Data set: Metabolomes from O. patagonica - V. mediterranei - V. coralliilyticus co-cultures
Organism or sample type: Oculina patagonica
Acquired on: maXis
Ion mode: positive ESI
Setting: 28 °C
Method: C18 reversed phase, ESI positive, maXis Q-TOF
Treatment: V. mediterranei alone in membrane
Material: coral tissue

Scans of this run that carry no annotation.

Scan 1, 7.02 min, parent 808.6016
184.074:100 792.579:13 483.974:11 185.084:11 410.852:8 634.376:8 759.338:8 186.077:8 457.941:8 354.768:7

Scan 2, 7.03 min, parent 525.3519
525.348:100 184.074:16 243.146:14 431.261:13 354.204:12 221.134:11 393.217:11 156.981:10 459.165:10 375.956:9

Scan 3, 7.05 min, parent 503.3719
149.093:100 133.103:64 189.119:63 111.072:62 167.043:60 99.078:57 128.999:49 449.271:47 153.092:46 282.182:43

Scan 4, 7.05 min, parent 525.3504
525.350:100 416.788:17 150.128:16 347.168:16 523.236:15 127.007:14 354.320:12 256.932:12 516.354:10 476.256:7

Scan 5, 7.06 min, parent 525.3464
525.343:100 389.253:16 523.272:16 157.102:16 522.338:14 215.019:13 439.120:13 322.275:13 505.336:12 175.130:12

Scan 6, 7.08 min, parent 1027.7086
1027.716:100 241.034:18 511.268:13 507.275:12 892.218:11 390.009:11 247.106:10 507.675:10 699.347:9 949.775:9

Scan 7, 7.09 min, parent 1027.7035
323.113:100 120.962:94 244.063:87 278.104:78 489.948:73 200.899:72 694.470:72 422.697:68 210.124:64 387.283:61

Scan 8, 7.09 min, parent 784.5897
184.073:100 185.080:18 468.254:12 784.580:11 464.360:10 278.212:9 673.426:9 183.831:9 459.836:9 781.645:8

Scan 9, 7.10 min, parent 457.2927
457.294:100 232.048:12 397.375:11 374.961:10 418.237:10 293.147:9 397.301:8 327.111:7 357.258:7 400.214:7

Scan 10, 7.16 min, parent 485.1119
485.112:100 301.059:10 226.043:8 227.041:7 225.045:7 302.066:5 283.045:4 207.034:4 223.062:4 209.032:4

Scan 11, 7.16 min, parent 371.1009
285.010:100 267.002:81 299.059:29 268.986:29 286.010:27 281.052:24 280.979:18 355.070:15 303.026:14 225.060:12

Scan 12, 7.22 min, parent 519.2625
519.265:100 135.081:13 266.046:12 363.191:11 341.259:10 364.187:10 308.111:9 406.235:9 501.330:9 225.044:9

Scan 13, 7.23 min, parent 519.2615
519.268:100 363.178:29 307.110:17 188.146:12 308.111:12 178.106:11 325.089:11 517.363:10 185.011:9 399.987:8

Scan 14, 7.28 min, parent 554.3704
554.375:100 505.331:11 389.251:11 117.092:9 356.091:9 374.175:9 399.983:8 376.925:8 323.223:8 495.271:7

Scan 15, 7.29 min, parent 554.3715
554.377:100 505.330:11 387.184:10 176.066:9 447.287:9 475.300:8 417.062:7 158.127:6 225.056:6 383.337:6

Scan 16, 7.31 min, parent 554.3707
369.339:100 389.264:99 274.158:96 534.302:84 369.306:69 519.259:69 489.174:65 175.135:64 314.190:64 97.064:62

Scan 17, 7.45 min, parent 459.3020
397.305:100 225.048:98 137.041:79 369.203:77 372.692:71 168.091:63 412.977:62 251.191:59 193.126:57 213.812:54

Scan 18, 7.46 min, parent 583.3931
583.395:100 329.980:17 259.192:15 117.089:14 481.245:12 201.075:11 459.960:11 517.051:10 558.008:10 581.558:9

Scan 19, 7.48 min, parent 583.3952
583.393:100 558.019:16 235.161:10 389.246:10 427.336:9 463.181:9 545.340:9 232.121:8 236.979:8 179.142:8

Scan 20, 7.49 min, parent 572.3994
389.256:100 505.326:40 447.292:35 117.093:33 545.382:29 331.214:28 371.245:28 196.099:23 157.108:23 420.930:19

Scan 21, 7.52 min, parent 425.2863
154.078:100 283.068:96 197.075:91 389.242:87 181.011:85 409.089:84 130.088:78 193.015:78 313.197:72 325.207:64

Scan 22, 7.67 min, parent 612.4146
515.363:100 283.259:92 221.119:91 411.138:89 389.246:87 505.353:83 302.135:79 287.014:78 331.196:78 390.243:74

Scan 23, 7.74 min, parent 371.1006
285.013:100 267.002:93 299.064:31 281.053:30 286.015:23 268.975:20 167.057:15 300.061:14 301.060:11 169.042:11

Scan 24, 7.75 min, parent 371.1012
285.008:100 266.998:78 299.061:37 268.979:22 281.050:16 287.005:14 286.008:14 267.998:14 300.062:13 355.062:9

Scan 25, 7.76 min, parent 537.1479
355.072:100 285.011:73 225.045:61 223.065:56 299.062:48 267.000:43 356.074:37 281.050:32 286.011:23 207.032:20

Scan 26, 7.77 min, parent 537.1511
285.010:100 299.062:94 355.073:92 225.045:91 223.062:80 267.000:67 281.053:52 356.073:43 207.033:39 224.069:35

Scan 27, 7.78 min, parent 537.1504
285.008:100 355.071:99 267.003:71 225.044:59 299.067:59 223.065:56 207.033:41 356.074:38 300.062:37 287.001:35

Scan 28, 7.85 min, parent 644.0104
641.936:100 641.434:91 642.450:39 262.252:15 501.484:13 518.499:13 519.487:8 334.313:8 599.361:7 500.484:6

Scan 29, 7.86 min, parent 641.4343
641.436:100 519.517:13 639.540:13 500.479:12 157.095:11 155.027:11 193.012:11 518.511:11 95.086:10 638.530:10

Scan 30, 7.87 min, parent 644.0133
641.435:100 641.933:78 262.248:22 642.438:14 642.475:10 642.043:10 280.265:9 361.262:9 519.489:7 109.100:7

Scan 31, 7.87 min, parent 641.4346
641.436:100 518.494:14 519.492:8 233.175:6 219.135:5 280.263:5 171.017:5 356.184:5 625.521:5 144.168:4

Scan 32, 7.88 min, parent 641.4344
641.437:100 518.496:14 500.492:6 639.541:5 447.292:4 443.140:4 262.253:4 519.499:4 638.529:4 345.201:3

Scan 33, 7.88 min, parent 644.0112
641.439:100 641.939:97 642.441:56 518.487:11 641.888:10 501.492:10 262.254:9 644.020:9 200.867:8 357.846:8

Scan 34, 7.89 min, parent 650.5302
650.528:100 311.224:21 177.107:18 369.306:15 190.182:15 397.313:15 349.114:14 171.069:14 281.165:13 157.056:13

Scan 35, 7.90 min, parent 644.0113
641.437:100 641.937:92 642.441:32 518.497:26 519.509:14 262.250:11 500.485:11 644.011:9 520.495:7 155.018:5

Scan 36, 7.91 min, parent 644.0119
641.439:100 641.934:48 642.439:29 644.011:19 518.499:17 500.494:9 262.253:7 390.240:7 641.388:7 269.098:7

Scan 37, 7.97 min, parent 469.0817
469.081:100 177.164:15 407.198:15 431.094:14 173.064:14 98.982:13 345.004:12 353.757:12 294.317:12 327.072:11

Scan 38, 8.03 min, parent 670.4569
670.462:100 622.030:31 126.020:27 546.531:22 117.086:16 444.921:13 500.200:12 421.759:12 290.274:10 432.721:10

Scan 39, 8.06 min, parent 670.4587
670.457:100 622.021:16 126.023:10 447.311:6 309.143:5 547.452:5 546.507:5 334.929:4 505.353:4 448.291:4

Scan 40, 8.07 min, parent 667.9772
622.028:100 447.305:13 623.025:11 623.059:10 544.479:7 206.141:7 186.126:6 313.198:6 528.512:5 545.402:5

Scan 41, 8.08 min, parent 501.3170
501.316:100 345.163:14 136.060:12 407.830:12 266.906:11 330.164:9 107.976:8 175.034:8 315.825:8 499.292:7

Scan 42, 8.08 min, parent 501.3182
501.319:100 171.013:8 190.038:8 171.121:7 326.988:7 201.994:7 476.832:7 463.321:6 290.184:6 258.852:5

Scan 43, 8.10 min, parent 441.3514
441.356:100 184.886:20 323.207:15 329.813:14 175.015:14 328.117:11 365.329:10 439.306:10 367.818:9

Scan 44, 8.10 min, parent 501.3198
189.007:100 97.103:79 169.180:60 133.101:56 431.120:48 134.976:43 239.948:40 245.058:40

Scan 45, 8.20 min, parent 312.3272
312.327:100 116.110:16 130.131:9 310.318:9 162.885:9 184.111:8 310.293:8 270.276:6 256.262:6 198.902:5

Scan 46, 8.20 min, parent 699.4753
115.074:100 418.300:67 335.051:65 349.278:65 697.650:64 311.137:59 532.636:59 175.139:57 391.270:55 263.266:53

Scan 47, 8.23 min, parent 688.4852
505.333:100 175.131:54 686.444:40 447.289:39 117.089:35 686.945:34 331.214:33 115.078:19 371.241:19 157.173:17

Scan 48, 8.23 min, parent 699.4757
699.472:100 244.079:10 503.322:10 505.327:10 659.206:9 177.117:9 206.143:8 335.294:8 447.323:8 235.173:7

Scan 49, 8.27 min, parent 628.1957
355.069:100 299.061:79 223.064:73 285.009:57 356.072:48 225.043:43 281.049:35 266.998:33 357.067:29 359.026:26

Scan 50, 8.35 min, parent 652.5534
652.551:100 311.221:22 144.117:21 206.090:19 107.083:19 205.203:19 307.192:18 211.101:15 311.115:15 154.083:14

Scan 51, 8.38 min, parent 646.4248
646.431:100 586.394:36 126.026:27 586.445:22 280.161:19 262.139:18 231.152:15 562.311:15 216.142:15 207.123:14

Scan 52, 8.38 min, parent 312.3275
312.330:100 95.086:25 97.046:20 150.126:17 209.130:12

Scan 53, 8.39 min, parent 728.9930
728.998:100 726.548:14 561.337:11 306.174:10 109.103:9 561.376:9 102.944:9 393.290:9 562.404:9 184.064:8

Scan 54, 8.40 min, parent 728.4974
728.502:100 394.135:7 726.604:7 332.219:6 368.999:6 343.000:6 150.064:6 247.199:6 725.427:6 725.530:6

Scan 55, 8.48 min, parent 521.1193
225.044:100 223.065:44 299.064:41 281.050:37 361.190:18 226.044:17 300.063:15 207.035:14 282.052:12 305.135:12

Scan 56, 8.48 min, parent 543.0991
543.105:100 301.064:17 307.193:13 284.269:12 299.275:11 149.098:11 224.066:11 172.978:10 283.283:10 225.069:9

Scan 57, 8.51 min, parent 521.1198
225.041:100 299.061:100 281.049:80 223.062:51 207.033:37 300.056:18 226.044:17 149.042:16 283.043:15 147.066:15

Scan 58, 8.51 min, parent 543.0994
543.098:100 541.405:3 227.044:2 210.037:2 140.959:2 224.065:2 299.066:2 327.972:2 425.331:2 327.882:2

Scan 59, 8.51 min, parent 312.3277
312.325:100 116.112:14 310.185:6 208.100:5 228.110:5 286.358:4 100.084:4

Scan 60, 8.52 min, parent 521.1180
299.063:100 225.044:98 281.052:67 207.032:42 223.064:38 167.055:22 300.062:18 226.046:16 227.041:13 283.046:13
